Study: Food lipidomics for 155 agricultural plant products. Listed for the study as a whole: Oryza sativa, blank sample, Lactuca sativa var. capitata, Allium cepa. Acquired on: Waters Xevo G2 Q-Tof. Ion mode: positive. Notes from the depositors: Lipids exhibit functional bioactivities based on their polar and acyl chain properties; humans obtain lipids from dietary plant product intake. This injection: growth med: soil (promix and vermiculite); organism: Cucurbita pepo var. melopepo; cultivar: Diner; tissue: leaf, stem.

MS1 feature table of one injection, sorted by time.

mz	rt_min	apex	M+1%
999.811	8.41	4.4e2	-
279.156	8.41	4.2e2	-
1203.335	8.41	3.8e2	-
714.514	8.41	3.8e2	-
573.482	8.41	3.1e2	-
714.503	8.41	6.3e2	-
938.834	8.41	5.8e2	-
130.052	8.41	5.0e2	-
410.389	8.41	4.9e2	-
689.487	8.42	8.1e2	-
1110.931	8.42	4.4e2	-
837.755	8.42	3.4e2	-
863.794	8.42	9.0e2	86
894.548	8.42	5.2e2	-
1205.332	8.42	3.7e2	-
784.566	8.43	4.4e2	-
815.709	8.43	4.1e2	-
1202.342	8.43	3.3e2	-
381.346	8.43	3.2e2	-
688.504	8.43	9.3e2	-
976.819	8.43	6.0e2	-
338.339	8.43	3.9e2	-
757.535	8.43	3.8e2	-
924.824	8.43	3.3e2	-
170.129	8.44	1.1e3	-
835.747	8.44	4.2e2	-
671.452	8.44	4.2e2	-
780.558	8.44	4.2e2	-
538.449	8.44	4.0e2	-
927.822	8.44	3.7e2	-
854.699	8.44	3.0e2	-
889.803	8.45	1.4e3	-
872.577	8.45	1.2e3	-
890.820	8.45	8.6e2	-
1269.022	8.46	7.8e2	-
925.792	8.47	5.0e2	-
705.631	8.47	4.7e2	-
869.701	8.47	3.9e2	56
854.764	8.47	3.5e2	-
1142.358	8.47	3.3e2	-
712.483	8.48	7.6e2	-
190.962	8.48	5.6e2	-
838.766	8.48	3.9e2	-
965.865	8.48	3.8e2	-
890.801	8.49	1.0e3	-
410.386	8.49	4.5e2	-
538.435	8.49	4.4e2	-
893.546	8.50	8.7e2	-
978.856	8.50	4.5e2	-
704.639	8.50	4.3e2	-
111.092	8.50	3.8e2	-
782.753	8.50	3.2e2	-
891.805	8.50	9.8e2	-
965.828	8.50	3.4e2	76
877.806	8.51	4.4e2	-
964.838	8.51	3.1e2	-
924.796	8.51	1.3e3	85
812.760	8.51	8.6e2	-
546.505	8.51	6.2e2	-
538.441	8.51	3.8e2	-
886.777	8.51	3.7e2	-
545.509	8.51	1.4e3	-
691.614	8.51	4.4e2	-
190.958	8.52	8.9e2	-
926.825	8.52	5.4e2	-
880.763	8.52	5.2e2	-
915.816	8.52	8.1e2	68
395.373	8.52	3.9e2	-
615.599	8.53	1.1e3	37
691.485	8.53	5.4e2	-
890.785	8.53	4.4e2	-
392.284	8.53	4.2e2	-
410.390	8.53	4.1e2	-
676.598	8.53	3.0e2	-
756.558	8.53	1.0e3	-
147.930	8.53	9.5e2	-
392.276	8.53	7.9e2	-
710.465	8.53	7.5e2	-
1144.373	8.53	7.0e2	-
634.646	8.53	6.0e2	38
167.036	8.53	4.1e2	-
825.770	8.53	3.5e2	-
892.802	8.54	4.5e2	-
788.765	8.54	3.2e2	-
669.616	8.54	7.1e2	-
615.609	8.55	1.5e3	-
838.767	8.55	1.2e3	-
879.751	8.55	5.0e2	-
573.481	8.55	3.1e2	-
862.755	8.55	8.9e2	-
616.603	8.55	6.9e2	-
812.750	8.55	5.9e2	-
925.777	8.55	4.0e2	-
392.294	8.55	3.1e2	-
727.660	8.55	1.1e3	59
690.509	8.55	8.9e2	-
1077.934	8.55	5.5e2	-
902.811	8.55	5.2e2	-
825.777	8.55	4.5e2	-
889.778	8.55	4.5e2	-
693.453	8.56	6.1e2	-
676.613	8.56	4.3e2	-
393.347	8.56	4.2e2	-
711.486	8.56	3.7e2	-
863.780	8.56	3.2e2	-
704.635	8.56	1.4e3	64
925.578	8.56	6.1e2	-
995.838	8.56	5.8e2	-
923.579	8.56	5.1e2	-
711.472	8.56	4.7e2	-
546.517	8.56	4.6e2	-
721.498	8.56	4.3e2	-
167.035	8.56	3.1e2	-
876.776	8.57	1.3e3	82
664.607	8.57	5.2e2	-
279.230	8.57	4.7e2	-
758.561	8.57	3.9e2	-
781.485	8.57	3.8e2	-
207.157	8.57	3.4e2	-
713.467	8.57	3.0e2	-
830.711	8.57	1.4e3	-
704.628	8.57	1.4e3	-
712.660	8.57	4.9e2	-
664.595	8.57	4.6e2	-
171.149	8.57	3.7e2	-
850.758	8.58	8.3e2	-
851.784	8.58	7.8e2	-
410.388	8.58	6.8e2	-
575.484	8.58	6.2e2	-
894.547	8.58	6.2e2	-
689.494	8.58	6.1e2	-
766.640	8.58	4.4e2	-
924.582	8.58	4.1e2	-
872.583	8.58	1.4e3	-
833.732	8.58	9.5e2	-
893.522	8.58	8.6e2	-
829.689	8.58	5.7e2	-
784.535	8.58	4.6e2	-
147.920	8.58	3.2e2	-
692.625	8.59	1.2e3	-
877.785	8.59	1.2e3	-
396.369	8.59	9.6e2	-
714.488	8.59	5.3e2	-
810.755	8.59	8.0e2	-
369.349	8.59	3.8e2	-
941.821	8.59	3.3e2	-
915.802	8.59	8.2e2	-
710.668	8.59	7.0e2	-
573.501	8.59	4.2e2	-
713.492	8.59	3.4e2	-
879.733	8.60	8.5e2	-
695.565	8.60	4.2e2	-
862.780	8.60	1.2e3	-
756.545	8.60	9.4e2	-
781.499	8.60	8.6e2	-
710.471	8.60	6.7e2	-
902.788	8.60	5.7e2	-
575.500	8.60	3.8e2	-
691.517	8.60	3.5e2	-
1076.939	8.60	3.2e2	-
170.129	8.61	9.6e2	-
915.821	8.61	6.3e2	-
994.867	8.61	5.6e2	98
397.369	8.61	4.5e2	-
778.535	8.61	8.4e2	-
893.536	8.61	7.0e2	-
896.555	8.61	3.4e2	-
1004.773	8.61	3.0e2	-
633.623	8.62	5.5e2	-
369.353	8.62	4.2e2	-
1127.916	8.62	3.3e2	-
535.427	8.62	3.0e2	-
862.764	8.62	1.2e3	-
682.663	8.62	5.9e2	-
916.830	8.62	4.5e2	66
171.142	8.62	3.0e2	-
392.293	8.62	6.2e2	-
916.815	8.62	5.8e2	52
241.205	8.62	5.4e2	-
780.536	8.62	5.1e2	-
829.713	8.62	4.7e2	-
688.612	8.62	3.9e2	-
712.653	8.62	3.8e2	-
718.645	8.62	3.0e2	-
756.557	8.63	7.2e2	-
279.235	8.63	3.5e2	-
1035.899	8.63	3.1e2	-
877.801	8.63	7.0e2	84
916.779	8.63	4.1e2	-
171.152	8.63	3.7e2	-
942.851	8.64	6.5e2	-
674.606	8.65	5.3e2	-
538.433	8.65	5.1e2	-
710.489	8.65	4.2e2	-
671.472	8.65	3.8e2	-
865.808	8.65	3.2e2	-
892.542	8.65	5.3e2	-
828.775	8.65	5.0e2	-
711.465	8.65	3.6e2	-
893.549	8.66	8.8e2	68
902.812	8.66	8.6e2	-
712.486	8.66	6.3e2	-
877.787	8.66	6.2e2	-
750.722	8.66	3.5e2	-
903.795	8.66	3.2e2	-
800.748	8.67	1.2e3	-
687.609	8.67	4.9e2	-
203.179	8.67	4.5e2	-
725.556	8.67	4.5e2	-
829.776	8.67	3.6e2	-
537.436	8.67	9.2e2	-
711.683	8.67	3.4e2	-
864.789	8.68	7.9e2	-
766.638	8.68	4.1e2	-
537.443	8.68	1.4e3	-
842.761	8.68	1.3e3	39
411.382	8.68	4.2e2	-
706.636	8.68	1.1e3	-
712.497	8.68	5.8e2	-
191.180	8.68	5.3e2	-
171.145	8.68	4.9e2	-
690.502	8.69	8.9e2	-
837.776	8.69	7.4e2	-
714.495	8.69	5.1e2	-
545.507	8.69	5.0e2	-
793.496	8.69	4.2e2	48
711.474	8.69	3.6e2	-
784.576	8.69	3.5e2	-
338.343	8.69	3.4e2	-
169.137	8.69	3.3e2	-
903.824	8.69	4.4e2	-
1021.858	8.69	4.1e2	82
692.522	8.69	3.7e2	-
801.745	8.70	9.0e2	-
709.593	8.70	4.7e2	-
747.682	8.70	4.3e2	-
895.547	8.70	3.1e2	-
850.797	8.70	1.0e3	-
673.588	8.70	8.3e2	-
149.027	8.70	7.1e2	-
689.501	8.70	5.4e2	-
707.653	8.70	4.0e2	-
673.473	8.70	4.0e2	-
888.780	8.70	3.6e2	-
718.652	8.70	3.5e2	-
188.959	8.71	8.1e2	-
203.183	8.71	5.3e2	-
167.030	8.71	4.8e2	-
894.531	8.71	5.3e2	-
710.685	8.71	4.2e2	-
907.527	8.71	3.4e2	-
950.841	8.71	3.3e2	-
1020.874	8.72	1.1e3	-
688.499	8.72	1.1e3	-
756.553	8.72	9.0e2	-
573.497	8.72	4.3e2	-
205.199	8.72	3.9e2	-
907.511	8.72	3.9e2	-
1022.895	8.72	3.5e2	-
854.786	8.72	3.3e2	-
680.628	8.72	6.9e2	-
746.669	8.72	6.4e2	-
1005.831	8.72	6.2e2	-
392.289	8.72	5.5e2	-
901.795	8.72	5.5e2	-
732.673	8.72	5.1e2	-
865.797	8.72	1.1e3	-
867.813	8.72	3.4e2	-
864.808	8.72	3.0e2	-
908.521	8.73	3.1e2	-
826.785	8.73	1.3e3	32
167.037	8.73	6.8e2	-
778.543	8.73	5.6e2	-
903.801	8.73	3.5e2	-
1005.867	8.74	7.4e2	-
779.486	8.74	4.7e2	-
241.206	8.74	4.4e2	-
678.618	8.74	1.2e3	-
865.784	8.74	1.1e3	69
750.707	8.74	5.6e2	-
867.826	8.74	5.2e2	-
712.474	8.74	4.9e2	-
758.553	8.74	4.7e2	-
716.522	8.74	4.3e2	-
829.723	8.74	4.3e2	-
747.605	8.75	6.0e2	45
1022.875	8.75	5.9e2	-
575.517	8.75	4.0e2	-
967.832	8.75	3.9e2	-
865.811	8.75	1.1e3	-
396.368	8.75	7.0e2	-
661.578	8.75	3.4e2	-
711.488	8.75	3.4e2	-
706.629	8.75	6.7e2	-
279.237	8.75	6.4e2	-
714.494	8.75	5.1e2	-
888.808	8.75	3.3e2	-
1006.833	8.76	8.7e2	-
695.584	8.76	5.1e2	-
838.783	8.76	5.1e2	-
862.771	8.76	4.8e2	-
679.628	8.76	7.7e2	-
779.528	8.76	4.2e2	-
891.797	8.77	6.0e2	-
714.513	8.77	4.0e2	-
171.137	8.77	3.7e2	-
866.808	8.77	7.8e2	-
129.103	8.77	6.8e2	-
781.490	8.77	6.7e2	-
748.628	8.77	4.0e2	-
241.207	8.77	3.9e2	-
840.791	8.78	6.6e2	-
751.722	8.78	4.1e2	-
693.435	8.78	3.6e2	-
732.659	8.78	5.8e2	-
396.373	8.78	5.2e2	-
693.450	8.78	4.6e2	-
711.552	8.78	3.4e2	-
892.820	8.79	6.5e2	-
785.550	8.79	5.8e2	-
716.515	8.79	4.5e2	-
691.511	8.79	3.4e2	-
692.624	8.79	1.4e3	-
1279.356	8.79	3.4e2	-
926.820	8.80	1.1e3	57
1005.846	8.80	9.9e2	-
841.764	8.80	9.2e2	-
700.679	8.80	5.3e2	-
888.791	8.80	3.4e2	-
149.933	8.80	1.1e3	-
718.643	8.80	9.8e2	39
926.809	8.80	8.5e2	74
894.540	8.80	6.2e2	-
892.545	8.80	3.8e2	-
855.739	8.80	3.4e2	-
716.502	8.80	3.1e2	-
871.565	8.81	1.5e3	-
778.543	8.81	6.5e2	34
392.289	8.81	5.0e2	-
750.631	8.81	3.5e2	-
188.960	8.81	8.4e2	-
749.616	8.81	7.9e2	-
966.806	8.81	6.3e2	-
647.650	8.81	5.6e2	-
1064.937	8.81	4.5e2	-
396.381	8.81	4.4e2	-
695.453	8.81	4.0e2	-
575.499	8.81	3.1e2	-
756.562	8.82	5.7e2	-
689.495	8.82	5.0e2	-
423.393	8.82	3.8e2	-
780.557	8.82	3.7e2	-
881.780	8.82	3.2e2	-
891.821	8.82	1.0e3	-
718.657	8.82	9.0e2	-
383.367	8.82	7.0e2	-
410.372	8.82	4.2e2	-
831.765	8.82	3.6e2	-
731.646	8.82	3.2e2	-
889.795	8.82	3.1e2	-
871.580	8.83	1.3e3	-
545.498	8.83	1.2e3	-
170.125	8.83	9.3e2	-
1217.381	8.83	4.8e2	-
1063.914	8.83	4.4e2	-
820.793	8.83	3.6e2	-
700.657	8.83	1.3e3	52
840.773	8.83	1.1e3	-
878.810	8.83	7.4e2	-
779.769	8.83	3.1e2	-
690.509	8.83	9.0e2	-
710.466	8.83	4.8e2	-
714.518	8.83	4.7e2	-
865.803	8.83	4.4e2	-
713.496	8.83	3.1e2	-
893.537	8.84	1.0e3	-
705.624	8.84	7.5e2	-
792.744	8.84	7.3e2	-
674.593	8.84	4.5e2	-
758.557	8.84	3.7e2	-
1004.865	8.84	3.4e2	-
840.759	8.84	8.4e2	-
872.581	8.84	8.4e2	-
629.631	8.84	3.1e2	-
891.796	8.85	1.0e3	-
872.596	8.85	9.7e2	-
711.486	8.85	4.9e2	-
888.802	8.85	3.7e2	-
832.782	8.85	3.2e2	-
169.133	8.85	3.2e2	-
698.673	8.85	4.8e2	-
778.536	8.85	4.5e2	-
795.689	8.85	4.1e2	-
1298.042	8.85	3.9e2	-
188.966	8.85	3.5e2	-
563.534	8.86	4.5e2	-
918.820	8.87	8.3e2	-
712.490	8.87	6.6e2	-
879.615	8.87	6.4e2	-
562.533	8.87	6.2e2	-
